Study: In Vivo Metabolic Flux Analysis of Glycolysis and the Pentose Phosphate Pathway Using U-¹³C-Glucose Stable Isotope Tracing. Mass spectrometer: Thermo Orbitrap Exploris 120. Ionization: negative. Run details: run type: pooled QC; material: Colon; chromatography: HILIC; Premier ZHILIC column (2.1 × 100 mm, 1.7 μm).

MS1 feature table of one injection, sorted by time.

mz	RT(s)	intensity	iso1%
779.0404	316	6.1e4	76
1013.1385	316	5.8e4	-
411.0090	316	4.8e4	-
622.0453	316	3.7e4	-
760.0776	317	3.3e5	28
595.9729	317	3.1e5	-
596.9715	317	2.8e5	50
866.1580	317	2.6e5	48
744.1035	317	1.9e5	27
718.0202	317	1.6e5	-
847.1374	317	1.6e5	-
662.6030	317	1.4e5	-
655.9935	317	1.2e5	33
405.2677	317	1.1e5	24
700.0567	317	1.1e5	-
735.1095	317	7.4e4	-
601.0759	317	7.3e4	-
763.5688	317	6.7e4	104
500.0037	317	6.1e4	-
638.0270	317	5.6e4	-
874.0890	317	5.2e4	-
423.0581	317	4.5e4	-
624.1453	317	4.4e4	-
967.1857	317	3.7e4	-
831.0110	317	3.3e5	41
408.0112	317	2.7e5	9
665.1101	317	2.2e5	45
932.6301	317	1.7e5	64
830.0127	317	1.4e5	-
579.0626	317	1.4e5	-
762.0265	317	1.1e5	-
545.0704	317	1.0e5	-
540.5546	317	7.4e4	-
707.9644	317	6.5e4	-
576.0301	317	5.5e4	-
442.0150	317	5.3e4	-
819.2876	317	5.3e4	-
854.1246	317	4.7e4	-
787.1155	317	4.3e4	-
600.0739	317	3.8e4	-
1002.0981	318	2.3e5	31
426.0215	318	1.4e5	-
942.0039	318	1.1e5	-
708.9624	318	7.1e4	72
441.0687	318	5.8e4	-
393.0174	318	3.4e4	-
924.0395	318	1.8e5	37
451.0959	318	1.6e5	-
908.0639	318	1.6e5	45
674.0266	318	1.3e5	-
421.1573	318	1.3e5	-
460.0247	318	1.3e5	-
518.0151	318	1.1e5	-
946.0208	318	9.9e4	-
640.1841	318	9.0e4	-
478.0768	318	8.4e4	-
690.0014	318	7.8e4	-
589.1209	318	6.4e4	-
404.0940	318	5.4e4	-
391.8876	318	5.4e4	-
421.0202	318	4.4e4	-
471.1847	318	4.0e4	-
402.9943	318	3.0e4	-
795.1969	319	3.4e5	30
847.1058	319	3.2e5	34
650.2139	319	2.2e5	18
977.0665	319	2.0e5	-
1000.0463	319	2.0e5	45
453.1009	319	1.9e5	-
945.1478	319	1.6e5	31
999.0494	319	1.1e5	-
1016.0217	319	9.2e4	45
517.9284	319	8.3e4	-
436.8930	319	6.6e4	-
930.0494	319	6.4e4	-
1015.0232	319	6.4e4	-
396.0598	319	5.1e4	-
1024.0774	319	4.2e4	-
509.0485	319	4.1e4	-
743.0254	319	4.0e4	-
552.9886	319	2.0e5	-
553.9863	319	2.0e5	41
551.9905	319	1.0e5	-
1035.1073	319	9.5e4	-
550.0266	319	9.0e4	31
938.2532	319	8.5e4	-
1034.9827	319	8.1e4	57
518.9264	319	7.0e4	-
480.0295	319	6.7e4	-
549.0277	319	6.2e4	-
434.0710	319	6.0e4	-
520.9691	319	5.8e4	-
1033.9860	319	4.9e4	-
408.9759	319	3.0e5	16
407.0125	319	2.2e5	-
974.1011	319	2.2e5	40
553.9404	319	1.5e5	-
678.8190	319	1.5e5	65
610.9823	319	1.1e5	-
589.0019	319	6.8e4	-
464.0546	319	6.4e4	-
661.0182	319	5.9e4	-
998.2749	319	5.0e4	-
542.9598	319	3.4e4	-
556.0833	320	3.3e5	21
578.1240	320	2.5e5	17
827.9859	320	2.4e5	-
458.0476	320	2.3e5	-
623.0635	320	2.0e5	-
814.0984	320	1.8e5	30
602.1035	320	1.4e5	24
773.0355	320	1.3e5	40
538.9735	320	1.1e5	-
789.0100	320	1.1e5	-
625.0600	320	1.0e5	-
714.9944	320	1.0e5	-
679.9812	320	1.0e5	-
772.0388	320	9.6e4	-
642.0863	320	9.5e4	-
680.9799	320	9.4e4	-
703.0374	320	8.9e4	-
539.9716	320	8.3e4	-
779.2104	320	7.4e4	-
849.9661	320	6.7e4	-
618.0768	320	6.1e4	-
964.2894	320	5.5e4	39
540.9695	320	5.4e4	-
681.0500	320	5.3e4	-
738.0993	320	4.9e4	-
521.9832	320	4.9e4	-
393.0765	320	4.4e4	-
400.9175	320	3.6e4	-
658.0566	320	3.4e4	-
486.9530	320	3.3e4	-
824.0706	320	3.2e4	-
529.3053	320	3.1e4	-
865.0899	320	2.9e5	-
571.0282	320	2.6e5	16
604.0008	320	2.6e5	21
609.0476	320	1.8e5	50
1012.0194	320	1.8e5	35
910.0869	320	1.6e5	-
852.0565	320	1.6e5	-
589.0384	320	1.5e5	21
851.0591	320	1.1e5	-
955.0887	320	1.1e5	-
989.0393	320	1.0e5	-
635.0162	320	9.8e4	-
916.1267	320	8.1e4	-
951.0638	320	7.8e4	60
892.1220	320	7.5e4	-
1027.9928	320	7.4e4	60
631.0297	320	7.3e4	-
807.9695	320	6.5e4	-
941.0086	320	6.3e4	-
993.0503	320	3.7e4	-
537.9759	320	3.4e4	-
1046.0773	320	3.3e4	-
884.9030	320	3.3e4	-
778.9556	320	3.1e4	-
881.0657	321	2.8e5	24
911.0833	321	2.7e5	46
625.1011	321	2.2e5	-
876.1468	321	1.6e5	26
900.0267	321	1.4e5	-
665.9652	321	1.2e5	-
489.0103	321	1.2e5	18
632.0293	321	1.0e5	51
773.9961	321	1.0e5	-
666.9643	321	9.9e4	56
582.1464	321	8.6e4	-
795.1399	321	8.0e4	42
1045.9574	321	6.9e4	-
933.0638	321	6.9e4	56
607.0497	321	6.7e4	-
507.0213	321	6.7e4	-
897.0405	321	6.4e4	-
473.0504	321	6.4e4	-
792.9601	321	6.4e4	-
598.1379	321	6.2e4	-
555.0680	321	5.7e4	-
967.0043	321	5.5e4	-
650.9898	321	5.0e4	-
962.9905	321	5.0e4	-
603.0030	321	4.5e4	-
692.9586	321	4.1e4	43
965.9779	321	3.6e4	-
505.0048	321	3.6e4	-
906.9461	321	3.3e4	-
647.0032	321	3.3e4	-
573.9866	321	3.2e4	-
949.0371	321	3.1e4	-
759.0206	321	3.5e5	48
595.0326	321	3.1e5	-
444.0314	321	2.5e5	-
758.0219	321	2.3e5	-
596.0310	321	2.3e5	-
774.9938	321	2.0e5	50
652.9482	321	1.8e5	45
543.1330	321	1.7e5	-
597.0288	321	1.5e5	23
637.0396	321	1.4e5	40
720.1869	321	1.2e5	31
926.9929	321	1.2e5	-
574.9859	321	1.0e5	-
450.9401	321	9.8e4	27
636.0419	321	7.4e4	-
784.9871	321	7.1e4	-
740.0613	321	6.3e4	-
785.9860	321	5.8e4	-
764.9402	321	5.8e4	58
948.9754	321	5.7e4	-
612.9417	321	5.7e4	-
763.9423	321	5.5e4	-
947.9757	321	5.5e4	-
648.0020	321	5.3e4	58
669.9512	321	4.6e4	-
486.0422	321	4.4e4	-
465.9890	321	3.3e4	-
799.0028	321	3.2e4	-
820.9852	321	3.1e4	-
618.0128	322	2.1e5	49
617.0143	322	1.4e5	-
651.9499	322	1.4e5	-
596.9682	322	1.3e5	-
633.9866	322	1.2e5	40
853.0573	322	8.8e4	-
632.9881	322	8.5e4	-
450.0394	322	7.3e4	-
466.0129	322	6.9e4	-
806.9719	322	5.3e4	-
808.9673	322	5.1e4	-
753.3151	322	4.2e4	-
475.0665	322	3.9e4	-
611.9431	322	3.9e4	-
673.0917	322	3.8e4	-
821.9849	322	3.7e4	-
638.9964	322	3.7e4	-
673.9336	322	3.6e4	-
996.9268	322	3.6e4	-
650.9524	322	3.5e4	-
786.9219	322	3.0e4	-
510.9423	322	2.8e5	-
511.9404	322	2.7e5	50
524.9581	322	1.7e5	-
525.9562	322	1.7e5	47
509.9444	322	1.0e5	-
523.9601	322	7.2e4	-
698.2726	322	5.6e4	-
536.0108	322	5.4e4	42
817.1201	322	4.8e4	-
700.8988	322	4.6e4	-
535.0125	322	4.4e4	-
715.9117	322	4.4e4	-
714.9125	322	4.3e4	-
497.0698	322	3.6e4	-
645.9168	322	3.4e4	51
702.8914	322	3.0e4	-
426.1615	323	1.3e5	17
533.9224	323	9.7e4	40
532.9242	323	9.6e4	-
528.9443	323	6.0e4	37
809.3413	323	6.0e4	37
518.0142	323	5.5e4	40
548.8986	323	5.1e4	-
498.9877	323	5.1e4	41
549.8965	323	5.1e4	-
547.9382	323	5.0e4	48
495.0333	323	4.6e4	30
514.9605	323	4.6e4	-
517.0154	323	4.3e4	-
497.9898	323	4.0e4	-
701.8970	323	4.0e4	-
513.9627	323	3.7e4	-
505.9882	323	3.6e4	-
501.0756	323	3.6e4	-
531.9256	323	3.3e4	-
704.9167	323	3.3e4	69
493.9157	323	3.1e4	-
477.9418	323	3.1e4	-
470.0588	323	3.1e4	-
533.9896	323	3.0e4	-
688.9446	323	3.0e4	-
546.9399	323	4.1e4	-
407.0023	323	3.1e4	-
633.0862	324	5.7e4	28
437.9258	324	4.6e4	-
438.9239	324	4.3e4	42
464.1172	324	3.7e4	46
448.1684	324	3.1e4	-
728.1920	325	2.6e5	30
425.5683	325	1.5e5	30
852.1435	325	1.1e5	35
650.2145	325	6.6e4	32
667.0047	325	3.1e4	-
511.9855	326	3.0e5	-
478.0485	326	1.8e5	19
695.1885	326	1.3e5	21
494.0220	326	7.8e4	-
603.0866	326	6.8e4	36
655.1502	326	6.7e4	30
697.2037	326	5.9e4	35
539.1383	326	5.6e4	26
537.0532	326	5.5e4	-
503.1611	326	5.0e4	-
701.9405	326	4.9e4	66
457.0033	326	4.2e4	-
668.0677	326	3.9e4	-
558.0636	326	3.8e4	-
516.0041	326	3.8e4	-
567.2151	326	3.8e4	-
591.1078	326	3.4e4	-
668.0048	326	3.3e4	60
500.0303	326	3.0e4	-
669.0456	326	3.6e5	25
420.9592	326	3.2e5	10
500.9310	326	3.0e5	24
439.9671	326	3.0e5	24
630.1122	326	2.8e5	22
401.0058	326	2.5e5	12
685.0202	326	2.0e5	35
438.9691	326	1.7e5	-
515.0554	326	1.5e5	18
526.9992	326	1.2e5	33
837.0207	326	1.2e5	48
707.0312	326	1.0e5	27
534.9658	326	1.0e5	42
670.0910	326	9.3e4	20
663.0243	326	8.7e4	-
692.2242	326	8.5e4	31
836.0213	326	8.0e4	-
478.9834	326	7.7e4	26
687.0297	326	7.6e4	54
859.0021	326	7.6e4	75
701.1494	326	7.3e4	-
597.0741	326	6.8e4	-
533.9668	326	6.8e4	-
652.0946	326	6.5e4	34
492.0646	326	6.5e4	16
770.1770	326	6.1e4	30
461.9491	326	6.1e4	43
572.0795	326	6.0e4	-
702.9844	326	5.8e4	-
526.0011	326	5.7e4	-
971.1003	326	5.6e4	-
858.0030	326	5.4e4	-
874.9769	326	5.3e4	-
556.9068	326	5.3e4	-
986.1375	326	5.2e4	38
691.0272	326	5.2e4	-
550.9410	326	5.1e4	37
1014.2817	326	4.5e4	38
892.9402	326	4.1e4	-
517.0721	326	4.1e4	-
1009.0544	326	4.0e4	-
873.9744	326	4.0e4	-
719.9411	326	3.9e4	41
589.1837	326	3.9e4	-
404.9432	326	3.9e4	-
405.0192	326	3.8e4	-
494.9883	326	3.8e4	-
477.9231	326	3.8e4	-
706.9975	326	3.7e4	-
1028.0241	326	3.6e4	49
876.9844	326	3.4e4	51
549.9432	326	3.4e4	-
706.7803	326	3.3e4	102
628.1153	326	3.3e4	-
569.9006	326	3.2e4	45
1031.0396	326	3.2e4	-
1034.4343	326	3.1e4	49
658.1599	327	1.1e5	25
703.9824	327	9.5e4	32
563.0697	327	7.5e4	-
442.9876	327	7.0e4	-
577.0855	327	5.4e4	-
427.0132	327	4.9e4	-
555.9090	327	4.6e4	-
534.0740	327	4.1e4	-
460.9510	327	4.1e4	-
725.9634	327	3.5e4	40
628.1508	327	3.5e4	-
585.0524	327	3.1e4	-
520.0592	328	4.6e4	-
946.3162	329	4.7e4	45
557.0808	329	7.7e4	-
472.6542	329	5.1e4	46
414.0092	329	3.2e4	-
448.1132	331	7.3e4	-
719.9670	331	6.8e4	44
625.1848	331	6.4e4	-
685.0305	331	5.9e4	-
818.2938	331	4.1e4	42
701.0032	331	3.3e4	-
674.2144	331	3.2e4	-
412.0316	332	1.9e5	-
1012.4208	332	1.0e5	-
469.0895	332	9.5e4	-
471.1049	332	4.0e4	-
509.0896	332	2.7e5	-
